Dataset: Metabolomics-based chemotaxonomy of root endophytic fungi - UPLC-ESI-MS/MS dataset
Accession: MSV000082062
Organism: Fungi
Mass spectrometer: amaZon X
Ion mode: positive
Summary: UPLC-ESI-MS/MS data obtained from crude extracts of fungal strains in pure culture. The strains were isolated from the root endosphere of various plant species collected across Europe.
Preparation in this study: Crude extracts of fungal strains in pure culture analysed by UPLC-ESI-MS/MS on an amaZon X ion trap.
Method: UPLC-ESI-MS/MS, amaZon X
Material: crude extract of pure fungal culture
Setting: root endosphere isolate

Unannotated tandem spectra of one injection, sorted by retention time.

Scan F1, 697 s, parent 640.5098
strong (>30%): 196.130 214.141 527.288
medium (5-30%): 197.122 345.145 385.197 415.229 427.286 428.230 459.101 528.223 612.348 621.326 622.336 623.156 623.407
weak (<5%): 215.070 314.073 346.069 425.236 455.101 490.519 593.226 600.937 621.990 624.129 624.460 631.022

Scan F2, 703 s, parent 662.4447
strong (>30%): 332.119 336.153 549.254
medium (5-30%): 293.164 334.152 337.139 354.156 365.221 367.256 449.276 495.261 543.306 550.322 551.258 607.271 625.270 627.319 633.328 639.134 641.909 642.228 642.424 643.027 643.407 644.234 644.470 645.307 660.434

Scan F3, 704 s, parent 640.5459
strong (>30%): 196.113 214.077 386.179 527.238 621.049 621.416 622.187 622.421 623.266 624.194
medium (5-30%): 347.182 382.276 391.262 427.364 459.262 524.173 580.188 580.926 582.193 590.396 594.342 595.179 599.132 602.889 603.200 605.269 623.551 624.551

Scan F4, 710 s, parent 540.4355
strong (>30%): 261.204
medium (5-30%): 161.069 163.083 173.097 179.093 208.076 221.179 224.127 231.027 233.135 236.147 242.100 243.166 244.186 246.087 247.963 259.127 262.215 264.112 282.044 391.259 409.244 491.304 494.247 509.131 522.248 523.213 524.400

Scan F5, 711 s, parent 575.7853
strong (>30%): 294.149 296.267 297.225 477.115 556.306 557.228 558.451 559.285
medium (5-30%): 280.305 295.117 335.221 363.111 364.188 377.289 405.212 419.204 429.045 431.139 495.225 503.214 529.414 533.137 540.373 541.302 544.051 558.056 560.214 568.171

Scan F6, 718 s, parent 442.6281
strong (>30%): 186.190
medium (5-30%): 187.206 282.241 300.261 301.293 424.445 425.337
weak (<5%): 189.122 261.239 265.152 271.254 283.221 298.315 310.158 327.262 353.201 406.418 423.243 426.266 427.275

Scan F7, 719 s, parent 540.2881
strong (>30%): 208.095 239.053 243.207 261.258 264.082 327.205 494.125 495.275 521.303 522.267 523.257 524.381 538.384
medium (5-30%): 161.083 179.106 248.022 259.195 262.238 271.133 285.164 333.127 479.283 480.224 481.161 493.381 505.287 520.349 522.934

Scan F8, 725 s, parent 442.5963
strong (>30%): 186.167 300.295 425.250
medium (5-30%): 187.226 213.084 279.005 281.109 282.301 285.107 299.184 301.203 310.113 315.185 319.151 405.281 423.222 423.443 424.332
weak (<5%): 191.131 219.026 227.013 261.140 343.074 369.241 395.210 396.163 406.304 418.696

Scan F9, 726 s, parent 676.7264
strong (>30%): 336.169 549.202 563.256
medium (5-30%): 218.115 232.098 337.169 350.173 351.169 354.143 449.277 463.213 464.201 550.256 564.265 565.232 659.364
weak (<5%): 196.101 219.165 236.052 293.189 338.193 368.150 450.226 451.169 576.307 632.462 657.199 658.282

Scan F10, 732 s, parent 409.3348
strong (>30%): 211.145 269.147 391.315
medium (5-30%): 175.113 199.116 212.189 213.090 225.160 227.113 239.163 245.156 251.183 265.098 267.128 270.159 285.162 311.183 321.225 351.177 392.284
weak (<5%): 173.046 209.111 253.116 254.188 266.101 268.143 286.128 339.293

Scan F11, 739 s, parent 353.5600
strong (>30%): 267.147 301.269 320.022 325.303 334.115 335.240 336.196 350.783
medium (5-30%): 104.958 111.085 125.146 188.896 189.181 193.145 195.991 204.020 210.209 213.084 226.178 231.959 241.178 252.272 268.927 273.147 274.936 293.146 319.396 336.030

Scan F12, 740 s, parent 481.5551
strong (>30%): 355.160
medium (5-30%): 356.185 453.285
weak (<5%): 325.171 357.220 383.179 408.180 409.682 416.222 435.242 437.274 438.209 447.315 451.299 462.103 463.231 463.992 464.276 465.233

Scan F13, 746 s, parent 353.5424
strong (>30%): 334.110 335.250
medium (5-30%): 174.115 183.959 207.147 235.022 238.086 253.138 291.054 296.959 311.091 312.783 314.335 316.116 318.146 321.960 332.183 333.078 336.036 337.188 338.266 339.930 340.115 344.272 346.719

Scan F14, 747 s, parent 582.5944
strong (>30%): 213.972 271.016 302.017
medium (5-30%): 159.959 198.993 215.054 227.043 228.037 229.956 242.054 254.083 256.037 272.008 284.135 303.127 409.161 460.210 461.238 535.244 547.491 551.174 552.177 563.511 563.992 564.285 565.265 566.504 567.332

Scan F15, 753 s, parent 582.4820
strong (>30%): 302.063 489.266 537.323 547.234 563.269 564.328 564.877 565.231 566.300
medium (5-30%): 185.078 228.067 271.053 300.186 313.267 329.140 342.071 371.153 411.202 415.422 465.287 521.212 524.220 532.294 539.409 562.528 567.339 572.532 580.557

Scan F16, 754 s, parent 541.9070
strong (>30%): 248.028 261.212
medium (5-30%): 161.161 173.056 178.069 179.135 191.073 202.118 208.068 209.176 221.025 230.087 243.159 244.180 245.254 246.023 249.077 262.126 263.212 264.056 450.274 473.304 475.836 480.383 482.209 522.311 523.186 524.233

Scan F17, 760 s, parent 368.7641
strong (>30%): 324.316
medium (5-30%): 159.085 187.085 199.159 205.116 227.117 245.268 255.085 265.303 269.115 283.247 307.343 309.196 321.113 322.276 325.039 326.215 327.165 328.081 331.209 337.179 345.069 346.208 347.272 349.331 350.048 352.405
weak (<5%): 345.686

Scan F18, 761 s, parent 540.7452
strong (>30%): 179.156 243.135 248.014 261.177 263.197 327.184 521.268 522.426 523.355 524.381
medium (5-30%): 161.081 189.143 190.123 260.153 262.163 280.022 315.121 377.263 401.299 421.185 441.125 481.199 496.228 497.306 499.181 519.759 530.271 539.237

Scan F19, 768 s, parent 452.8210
strong (>30%): 309.152 313.361 411.230 413.231 435.306
medium (5-30%): 184.229 185.194 244.271 295.181 310.329 311.201 325.175 351.166 375.330 393.304 410.271 430.787 431.360 431.747 432.004 432.296 432.759 433.216 434.290 435.945 436.236 450.668 451.238

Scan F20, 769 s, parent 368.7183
strong (>30%): 227.098 228.152 324.338 326.768 351.098
medium (5-30%): 187.102 188.147 191.098 193.120 210.990 229.209 258.082 266.986 281.154 286.210 309.211 323.067 325.023 325.360 327.263 333.116 334.147 339.295 345.873 349.124 350.235 351.411 353.928

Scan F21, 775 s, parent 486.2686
strong (>30%): 315.211 394.453
medium (5-30%): 212.245 228.228 240.261 316.204 395.450 441.115
weak (<5%): 229.275 241.230 300.152 311.302 315.808 317.229 318.300 333.160 394.801 396.428 440.249 442.109 465.930 466.573 467.254 481.496 482.463

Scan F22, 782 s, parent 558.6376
strong (>30%): 228.085 278.072 500.223 530.245 540.220 541.175
medium (5-30%): 203.048 220.041 229.069 234.143 246.152 247.000 250.082 260.019 270.900 279.010 296.038 429.357 465.681 467.212 482.243 490.236 496.332 510.268 511.232 512.261 529.887 531.223

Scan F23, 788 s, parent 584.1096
strong (>30%): 490.265 533.223 534.268 535.276 564.227 565.226
medium (5-30%): 213.909 226.977 228.131 245.985 269.965 271.142 284.046 302.034 491.312 492.318 536.389 537.219 566.255 567.380
weak (<5%): 303.228 463.406 464.236 477.287 525.336 556.321 564.542 582.267

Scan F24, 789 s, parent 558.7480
strong (>30%): 228.007 278.088 302.135 500.302 540.238 541.303 542.276
medium (5-30%): 210.044 219.080 232.133 250.031 265.099 279.236 319.084 439.206 439.401 440.289 441.209 494.397 495.747 499.348 516.234 523.293 524.365 530.177 539.116 539.369 540.869

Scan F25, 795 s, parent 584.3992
strong (>30%): 302.068 491.228 539.267 564.548 565.350 566.270 567.275
medium (5-30%): 214.010 265.073 271.101 282.285 300.138 311.179 326.332 327.101 371.148 439.359 457.298 524.327 534.203 535.284 537.004 537.280 549.267 566.492 568.502 578.991 582.319

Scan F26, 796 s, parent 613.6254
strong (>30%): 299.146 301.177 335.217
medium (5-30%): 300.117 317.203 331.114 332.124 336.192 337.197 338.410 356.302 554.232 555.317 594.466 595.378 596.390 597.301 611.433
weak (<5%): 257.064 313.176 314.124 319.244 329.141 451.200 542.289 553.326 569.226 602.267

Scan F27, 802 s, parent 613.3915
strong (>30%): 314.091 611.370
medium (5-30%): 255.141 299.125 301.177 313.179 315.099 317.165 318.194 332.020 333.259 335.168 337.174 563.186 564.245 565.287 575.355 576.299 593.413 594.230 595.398 596.207 596.442 597.291 598.161
weak (<5%): 271.044 499.301 541.264

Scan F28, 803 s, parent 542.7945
strong (>30%): 161.061 245.268 248.087 256.274 257.247 263.260 311.285 523.383 524.315 525.239 526.354
medium (5-30%): 178.094 221.048 249.037 250.115 264.152 283.292 312.281 355.329 361.268 466.127 469.395 478.345 480.232 483.293 507.242 515.213 521.085

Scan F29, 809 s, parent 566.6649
strong (>30%): 341.342 387.225 387.731 388.240
medium (5-30%): 342.352 385.670 388.736 389.245 507.180 509.301
weak (<5%): 254.119 267.866 286.331 343.238 359.283 386.277 393.177 396.972 415.289 416.140 417.190 433.181 447.491 490.008 490.339 491.238 508.147 547.209

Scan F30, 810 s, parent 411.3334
strong (>30%): 173.135 269.136 271.203 285.142 353.242 392.252 393.257
medium (5-30%): 149.006 187.130 189.157 191.141 195.102 199.097 227.086 241.197 267.109 268.120 283.112 287.120 305.187 327.204 341.197 354.217 355.264 369.130 374.251 394.284 395.302
